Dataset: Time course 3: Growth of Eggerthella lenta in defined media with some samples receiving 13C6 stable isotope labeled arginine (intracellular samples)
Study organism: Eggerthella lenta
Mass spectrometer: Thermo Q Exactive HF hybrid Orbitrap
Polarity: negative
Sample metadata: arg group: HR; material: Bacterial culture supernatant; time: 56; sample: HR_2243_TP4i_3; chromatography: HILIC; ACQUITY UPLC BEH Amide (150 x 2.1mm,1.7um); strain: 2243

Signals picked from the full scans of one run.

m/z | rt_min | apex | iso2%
90.9870 | 8.37 | 3.6e4 | -
387.1149 | 8.37 | 3.0e4 | -
231.8637 | 8.37 | 2.5e4 | -
404.1052 | 8.37 | 2.3e4 | -
129.9758 | 8.38 | 1.4e5 | -
146.9979 | 8.38 | 2.5e4 | -
90.9336 | 8.38 | 2.2e4 | -
148.9702 | 8.38 | 2.0e4 | -
116.0717 | 8.39 | 1.5e5 | -
260.9165 | 8.39 | 1.7e4 | -
239.9034 | 8.39 | 1.7e4 | -
224.9087 | 8.39 | 1.6e4 | -
96.9697 | 8.40 | 1.5e5 | -
177.9032 | 8.40 | 9.8e4 | -
223.9087 | 8.40 | 7.3e4 | -
165.8945 | 8.40 | 3.4e4 | -
187.8611 | 8.40 | 3.2e4 | -
211.8856 | 8.40 | 1.6e4 | -
112.9894 | 8.40 | 1.6e4 | -
275.8800 | 8.40 | 1.5e4 | -
339.0813 | 8.42 | 7.9e4 | -
340.0847 | 8.42 | 7.3e4 | -
325.0173 | 8.42 | 6.5e4 | -
214.8799 | 8.42 | 5.6e4 | -
216.8539 | 8.42 | 4.1e4 | -
418.0280 | 8.42 | 4.0e4 | -
417.0248 | 8.42 | 3.9e4 | -
184.9763 | 8.42 | 3.8e4 | -
199.8512 | 8.42 | 3.8e4 | -
335.8913 | 8.42 | 3.1e4 | -
155.8657 | 8.42 | 2.8e4 | -
259.8164 | 8.42 | 2.7e4 | -
240.8711 | 8.42 | 2.3e4 | -
133.0507 | 8.42 | 2.3e4 | -
162.8391 | 8.42 | 2.3e4 | -
219.8456 | 8.42 | 2.1e4 | -
439.0063 | 8.42 | 2.0e4 | -
325.8625 | 8.42 | 1.9e4 | -
143.9157 | 8.42 | 1.7e4 | -
249.9223 | 8.42 | 1.6e4 | -
178.9033 | 8.42 | 1.6e4 | -
215.8769 | 8.43 | 8.7e4 | -
255.8224 | 8.43 | 7.5e4 | -
257.8195 | 8.43 | 7.3e4 | -
153.8686 | 8.43 | 3.7e4 | -
315.8336 | 8.43 | 3.6e4 | -
160.8421 | 8.43 | 2.6e4 | -
216.8769 | 8.43 | 1.8e4 | -
192.9114 | 8.43 | 1.7e4 | -
440.0097 | 8.43 | 1.5e4 | -
196.8773 | 8.43 | 1.5e4 | -
221.8426 | 8.43 | 1.4e4 | -
130.0510 | 8.44 | 1.4e5 | -
258.9161 | 8.44 | 5.5e4 | -
102.9569 | 8.44 | 4.2e4 | -
161.9137 | 8.44 | 3.7e4 | -
192.9002 | 8.44 | 3.1e4 | -
317.8306 | 8.44 | 3.0e4 | -
265.8511 | 8.44 | 2.7e4 | -
189.8581 | 8.44 | 2.5e4 | -
267.8483 | 8.44 | 1.8e4 | -
132.9002 | 8.44 | 1.4e4 | -
164.9571 | 8.45 | 5.3e4 | -
180.9731 | 8.45 | 4.1e4 | -
135.8948 | 8.45 | 3.3e4 | -
367.9069 | 8.45 | 1.7e4 | -
147.9630 | 8.45 | 1.6e4 | -
197.8901 | 8.45 | 1.6e4 | -
136.8630 | 8.47 | 2.0e4 | -
89.0245 | 8.48 | 1.8e5 | -
129.9758 | 8.48 | 1.8e5 | -
136.8917 | 8.48 | 8.9e4 | -
119.9470 | 8.48 | 7.4e4 | -
132.8679 | 8.48 | 7.3e4 | -
197.9633 | 8.48 | 5.9e4 | -
134.8652 | 8.48 | 5.5e4 | -
326.9036 | 8.48 | 5.5e4 | -
229.9011 | 8.48 | 4.0e4 | -
180.8997 | 8.48 | 3.8e4 | -
196.8949 | 8.48 | 3.7e4 | -
207.9187 | 8.48 | 3.3e4 | -
394.8910 | 8.48 | 3.2e4 | -
294.8312 | 8.48 | 2.6e4 | -
174.9562 | 8.48 | 2.6e4 | -
285.9089 | 8.48 | 2.5e4 | -
121.9440 | 8.48 | 2.5e4 | -
119.9076 | 8.48 | 2.3e4 | -
316.9481 | 8.48 | 2.3e4 | -
170.8333 | 8.48 | 2.2e4 | -
194.9245 | 8.48 | 2.1e4 | -
115.9257 | 8.48 | 2.0e4 | -
232.9449 | 8.48 | 2.0e4 | -
264.8821 | 8.48 | 1.9e4 | -
112.9638 | 8.48 | 1.9e4 | -
243.8995 | 8.48 | 1.8e4 | -
164.8975 | 8.48 | 1.6e4 | -
275.9062 | 8.48 | 1.5e4 | -
172.8305 | 8.48 | 1.5e4 | -
312.8365 | 8.48 | 1.5e4 | -
168.8363 | 8.48 | 1.5e4 | -
170.8710 | 8.48 | 1.4e4 | -
163.8975 | 8.49 | 1.0e5 | -
164.0388 | 8.49 | 7.7e4 | -
136.9098 | 8.49 | 1.6e4 | -
148.9188 | 8.49 | 1.5e4 | -
116.9061 | 8.51 | 3.1e4 | -
247.9903 | 8.51 | 1.5e4 | -
314.1167 | 8.53 | 2.0e5 | -
214.0528 | 8.53 | 1.9e5 | -
96.9697 | 8.53 | 1.8e5 | -
313.1132 | 8.53 | 1.6e5 | -
127.0513 | 8.53 | 1.5e5 | -
231.0430 | 8.53 | 1.3e5 | -
331.9957 | 8.53 | 1.3e5 | -
332.9990 | 8.53 | 9.5e4 | -
244.9871 | 8.53 | 9.0e4 | -
200.9974 | 8.53 | 8.6e4 | -
128.0547 | 8.53 | 8.3e4 | -
265.0210 | 8.53 | 7.4e4 | -
182.9867 | 8.53 | 7.2e4 | -
292.1347 | 8.53 | 7.0e4 | -
227.9847 | 8.53 | 6.6e4 | -
382.1041 | 8.53 | 5.3e4 | -
203.0206 | 8.53 | 5.3e4 | -
285.9905 | 8.53 | 5.2e4 | -
392.0596 | 8.53 | 5.0e4 | -
381.1008 | 8.53 | 4.8e4 | -
281.0369 | 8.53 | 4.8e4 | -
228.9881 | 8.53 | 4.2e4 | -
291.1312 | 8.53 | 4.0e4 | -
290.9926 | 8.53 | 3.8e4 | -
208.0577 | 8.53 | 3.8e4 | -
391.0562 | 8.53 | 3.8e4 | -
286.9935 | 8.53 | 3.7e4 | -
284.9798 | 8.53 | 3.7e4 | -
282.0404 | 8.53 | 3.5e4 | -
266.0244 | 8.53 | 3.4e4 | -
243.0389 | 8.53 | 3.0e4 | -
291.9958 | 8.53 | 3.0e4 | -
249.9424 | 8.53 | 2.7e4 | -
203.1039 | 8.53 | 2.5e4 | -
223.1338 | 8.53 | 2.4e4 | -
244.0424 | 8.53 | 2.3e4 | -
209.0611 | 8.53 | 2.2e4 | -
147.0622 | 8.53 | 2.2e4 | -
204.0239 | 8.53 | 2.2e4 | -
181.0386 | 8.53 | 2.0e4 | -
150.0786 | 8.53 | 2.0e4 | -
231.9142 | 8.53 | 1.9e4 | -
179.1247 | 8.53 | 1.7e4 | -
147.0667 | 8.53 | 1.7e4 | -
381.0275 | 8.53 | 1.7e4 | -
205.0177 | 8.53 | 1.6e4 | -
125.0356 | 8.53 | 1.6e4 | -
358.9801 | 8.53 | 1.6e4 | -
459.0440 | 8.53 | 1.5e4 | -
128.0087 | 8.53 | 1.5e4 | -
137.0245 | 8.53 | 1.4e4 | -
245.9906 | 8.54 | 4.4e4 | -
263.9613 | 8.54 | 1.4e4 | -
231.8705 | 8.55 | 4.1e4 | -
285.9829 | 8.55 | 1.6e4 | -
167.9795 | 8.57 | 1.7e5 | -
272.0867 | 8.57 | 1.4e5 | -
273.0900 | 8.57 | 7.1e4 | -
86.0248 | 8.57 | 3.9e4 | -
143.9521 | 8.57 | 3.4e4 | -
350.0293 | 8.57 | 2.9e4 | -
340.0743 | 8.57 | 2.8e4 | -
258.9791 | 8.57 | 2.7e4 | -
274.9743 | 8.57 | 1.6e4 | -
169.9753 | 8.57 | 1.4e4 | -
111.0200 | 8.59 | 1.5e5 | -
242.9691 | 8.59 | 5.4e4 | -
181.0927 | 8.59 | 4.9e4 | -
147.0299 | 8.59 | 4.5e4 | -
231.9428 | 8.59 | 4.2e4 | -
231.9454 | 8.59 | 4.1e4 | -
247.0341 | 8.59 | 3.5e4 | -
293.1763 | 8.59 | 2.8e4 | -
408.0596 | 8.59 | 2.6e4 | -
409.0643 | 8.59 | 2.4e4 | -
149.0455 | 8.59 | 2.4e4 | -
160.9709 | 8.59 | 2.2e4 | -
106.0227 | 8.59 | 2.2e4 | -
104.3348 | 8.59 | 1.8e4 | -
325.9933 | 8.59 | 1.7e4 | -
212.9894 | 8.59 | 1.5e4 | -
217.0639 | 8.60 | 1.9e5 | -
203.9604 | 8.60 | 1.9e5 | -
299.0475 | 8.60 | 1.5e5 | -
159.9707 | 8.60 | 1.5e5 | -
72.0091 | 8.60 | 1.5e5 | -
211.9896 | 8.60 | 1.3e5 | -
290.9691 | 8.60 | 1.1e5 | -
350.0063 | 8.60 | 1.1e5 | -
262.9977 | 8.60 | 9.7e4 | -
245.9634 | 8.60 | 9.2e4 | -
141.9602 | 8.60 | 9.2e4 | -
209.0781 | 8.60 | 8.0e4 | -
105.0324 | 8.60 | 7.2e4 | -
341.9997 | 8.60 | 6.6e4 | -
368.0399 | 8.60 | 6.4e4 | -
231.8641 | 8.60 | 5.5e4 | -
436.0276 | 8.60 | 5.3e4 | -
216.0674 | 8.60 | 4.7e4 | -
202.0124 | 8.60 | 4.6e4 | -
78.9591 | 8.60 | 4.6e4 | -
304.0006 | 8.60 | 3.6e4 | -
116.9047 | 8.60 | 3.3e4 | -
307.9975 | 8.60 | 3.1e4 | -
330.9851 | 8.60 | 2.8e4 | -
297.9666 | 8.60 | 2.8e4 | -
312.9989 | 8.60 | 2.7e4 | -
411.9829 | 8.60 | 2.6e4 | -
103.7371 | 8.60 | 2.3e4 | -
290.0372 | 8.60 | 2.2e4 | -
426.0725 | 8.60 | 2.0e4 | -
195.9285 | 8.60 | 1.6e4 | -
264.9976 | 8.60 | 1.6e4 | -
504.0156 | 8.60 | 1.6e4 | -
231.9494 | 8.60 | 1.5e4 | -
367.0332 | 8.61 | 1.2e5 | -
223.9943 | 8.61 | 9.6e4 | -
240.0104 | 8.61 | 9.2e4 | -
376.9904 | 8.61 | 7.7e4 | -
298.9742 | 8.61 | 5.9e4 | -
148.0438 | 8.61 | 5.2e4 | -
382.0211 | 8.61 | 4.7e4 | -
193.9314 | 8.61 | 4.4e4 | -
231.9930 | 8.61 | 4.3e4 | -
203.9368 | 8.61 | 4.1e4 | -
187.9578 | 8.61 | 4.0e4 | -
383.0242 | 8.61 | 3.8e4 | -
291.9818 | 8.61 | 3.7e4 | -
163.9911 | 8.61 | 3.3e4 | -
370.0408 | 8.61 | 2.9e4 | -
259.9949 | 8.61 | 2.9e4 | -
246.9618 | 8.61 | 2.8e4 | -
131.0350 | 8.61 | 2.6e4 | -
300.9718 | 8.61 | 2.2e4 | -
389.0146 | 8.61 | 2.2e4 | -
360.9743 | 8.61 | 2.1e4 | -
165.0193 | 8.61 | 1.9e4 | -
258.0808 | 8.61 | 1.9e4 | -
359.9683 | 8.61 | 1.8e4 | -
329.9773 | 8.61 | 1.6e4 | -
158.0461 | 8.61 | 1.6e4 | -
234.9349 | 8.61 | 1.6e4 | -
85.9995 | 8.61 | 1.6e4 | -
233.1548 | 8.61 | 1.4e4 | -
161.9940 | 8.62 | 1.0e5 | -
312.9512 | 8.62 | 3.9e4 | -
116.9516 | 8.62 | 3.5e4 | -
438.0278 | 8.62 | 1.9e4 | -
184.9635 | 8.62 | 1.9e4 | -
114.9494 | 8.62 | 1.9e4 | -
117.0425 | 8.62 | 1.8e4 | -
229.9081 | 8.62 | 1.8e4 | -
231.9060 | 8.63 | 1.5e4 | -
243.9531 | 8.64 | 5.4e4 | -
248.9582 | 8.64 | 2.4e4 | -
249.9659 | 8.64 | 2.3e4 | -
146.9327 | 8.64 | 2.3e4 | -
154.9283 | 8.64 | 1.9e4 | -
197.9633 | 8.65 | 4.3e4 | -
135.8948 | 8.65 | 2.4e4 | -
271.9480 | 8.65 | 2.3e4 | -
146.9985 | 8.65 | 1.8e4 | -
317.9534 | 8.65 | 1.8e4 | -
171.9470 | 8.65 | 1.7e4 | -
121.9441 | 8.65 | 1.4e4 | -
134.8947 | 8.67 | 1.9e5 | -
213.8800 | 8.67 | 1.2e5 | -
177.9033 | 8.67 | 7.3e4 | -
129.9758 | 8.67 | 5.9e4 | -
136.8917 | 8.67 | 5.8e4 | -
273.8913 | 8.67 | 5.0e4 | -
223.9088 | 8.67 | 5.0e4 | -
215.8769 | 8.67 | 4.7e4 | -
316.9094 | 8.67 | 2.8e4 | -
131.0462 | 8.67 | 2.7e4 | -
214.8800 | 8.67 | 2.5e4 | -
115.9447 | 8.67 | 2.4e4 | -
165.8945 | 8.67 | 1.8e4 | -
102.9569 | 8.67 | 1.4e4 | -
102.0556 | 8.68 | 6.5e4 | -
163.8975 | 8.68 | 5.5e4 | -
160.9356 | 8.68 | 5.2e4 | -
181.9473 | 8.68 | 2.8e4 | -
258.9161 | 8.68 | 2.6e4 | -
199.8512 | 8.68 | 2.3e4 | -
240.8709 | 8.68 | 1.7e4 | -
153.8686 | 8.68 | 1.5e4 | -
159.9392 | 8.68 | 1.4e4 | -
89.0245 | 8.69 | 1.8e5 | -
215.0369 | 8.69 | 8.3e4 | -
169.0312 | 8.69 | 4.0e4 | -
236.0154 | 8.69 | 3.9e4 | -
142.9439 | 8.69 | 3.5e4 | -
237.0187 | 8.69 | 3.4e4 | -
362.8759 | 8.69 | 3.3e4 | -
171.9106 | 8.69 | 3.0e4 | -
204.9322 | 8.69 | 2.6e4 | -
204.0046 | 8.69 | 2.5e4 | -
61.9797 | 8.69 | 2.5e4 | -
188.9333 | 8.69 | 2.3e4 | -
141.0306 | 8.69 | 2.1e4 | -
217.8541 | 8.69 | 1.7e4 | -
156.0304 | 8.69 | 1.6e4 | -
116.9529 | 8.69 | 1.5e4 | -
196.9035 | 8.69 | 1.4e4 | -
287.9776 | 8.70 | 2.1e5 | -
317.0880 | 8.70 | 2.0e5 | -
233.9301 | 8.70 | 1.8e5 | -
231.0236 | 8.70 | 1.7e5 | -
188.9417 | 8.70 | 1.3e5 | -
348.0221 | 8.70 | 1.3e5 | -
338.0667 | 8.70 | 1.2e5 | -
214.0335 | 8.70 | 9.9e4 | -
337.0633 | 8.70 | 9.9e4 | -
347.0183 | 8.70 | 9.6e4 | -
266.0049 | 8.70 | 9.0e4 | -
186.9340 | 8.70 | 8.8e4 | -
148.0507 | 8.70 | 7.2e4 | -
185.9474 | 8.70 | 7.1e4 | -
390.8709 | 8.70 | 7.0e4 | -
244.0228 | 8.70 | 6.6e4 | -
339.0698 | 8.70 | 6.5e4 | -
267.0083 | 8.70 | 6.0e4 | -
96.9602 | 8.70 | 6.0e4 | -
157.9313 | 8.70 | 5.2e4 | -
245.0261 | 8.70 | 5.1e4 | -
151.0628 | 8.70 | 4.7e4 | -
370.0042 | 8.70 | 4.6e4 | -
184.9785 | 8.70 | 4.4e4 | -
285.9636 | 8.70 | 4.2e4 | -
168.0277 | 8.70 | 4.2e4 | -
209.0417 | 8.70 | 3.9e4 | -
346.0107 | 8.70 | 3.6e4 | -
369.0005 | 8.70 | 3.4e4 | -
210.0450 | 8.70 | 2.5e4 | -
267.9532 | 8.70 | 2.1e4 | -
148.0465 | 8.70 | 1.9e4 | -
142.9819 | 8.70 | 1.7e4 | -
116.0717 | 8.72 | 1.7e5 | -
184.9707 | 8.72 | 4.1e4 | -
95.0252 | 8.73 | 1.5e4 | -
328.1655 | 8.74 | 1.6e5 | -
202.9291 | 8.76 | 8.9e4 | -
156.0125 | 8.76 | 4.9e4 | -
132.9235 | 8.77 | 2.0e5 | -
162.0787 | 8.77 | 1.9e5 | -
279.0305 | 8.77 | 1.6e5 | -
363.2293 | 8.77 | 1.5e5 | -
226.1141 | 8.77 | 1.4e5 | -
90.3066 | 8.77 | 1.2e5 | -
180.7911 | 8.77 | 1.1e5 | -
119.0728 | 8.77 | 1.0e5 | -
98.9393 | 8.77 | 9.9e4 | -
90.3084 | 8.77 | 9.1e4 | -
90.0558 | 8.77 | 8.1e4 | -
134.0927 | 8.77 | 7.1e4 | -
90.0575 | 8.77 | 6.7e4 | -
234.0375 | 8.77 | 5.1e4 | -
350.1878 | 8.77 | 5.0e4 | -
176.0889 | 8.77 | 4.8e4 | -
100.9520 | 8.77 | 3.3e4 | -
218.0303 | 8.77 | 2.9e4 | -
265.1253 | 8.77 | 2.9e4 | -
130.0510 | 8.78 | 1.9e5 | -
235.0409 | 8.78 | 1.5e5 | -
129.0558 | 8.78 | 1.2e5 | -
293.0986 | 8.78 | 7.6e4 | -
237.0843 | 8.78 | 5.1e4 | -
83.9799 | 8.78 | 3.4e4 | -
147.0300 | 8.78 | 3.3e4 | -
294.1017 | 8.79 | 1.4e5 | -
216.0269 | 8.79 | 8.2e4 | -
366.0389 | 8.82 | 9.6e4 | -
381.2000 | 8.82 | 7.4e4 | -
595.2572 | 8.82 | 7.3e4 | -
596.2603 | 8.82 | 7.3e4 | -
586.3049 | 8.82 | 4.5e4 | -
378.1901 | 8.82 | 4.1e4 | -
594.2544 | 8.82 | 3.0e4 | -
190.8884 | 8.82 | 2.6e4 | -
175.9305 | 8.82 | 1.9e4 | -
590.2404 | 8.82 | 1.6e4 | -
129.9364 | 8.83 | 1.5e5 | -
277.0823 | 8.83 | 7.5e4 | -
121.0295 | 8.83 | 6.0e4 | -
377.1866 | 8.83 | 5.4e4 | -
96.9602 | 8.83 | 5.3e4 | -
136.0719 | 8.83 | 4.4e4 | -
130.9365 | 8.83 | 2.4e4 | -
142.9443 | 8.83 | 2.2e4 | -
188.8877 | 8.83 | 2.2e4 | -
213.0733 | 8.83 | 1.5e4 | -
126.0309 | 8.83 | 1.4e4 | -
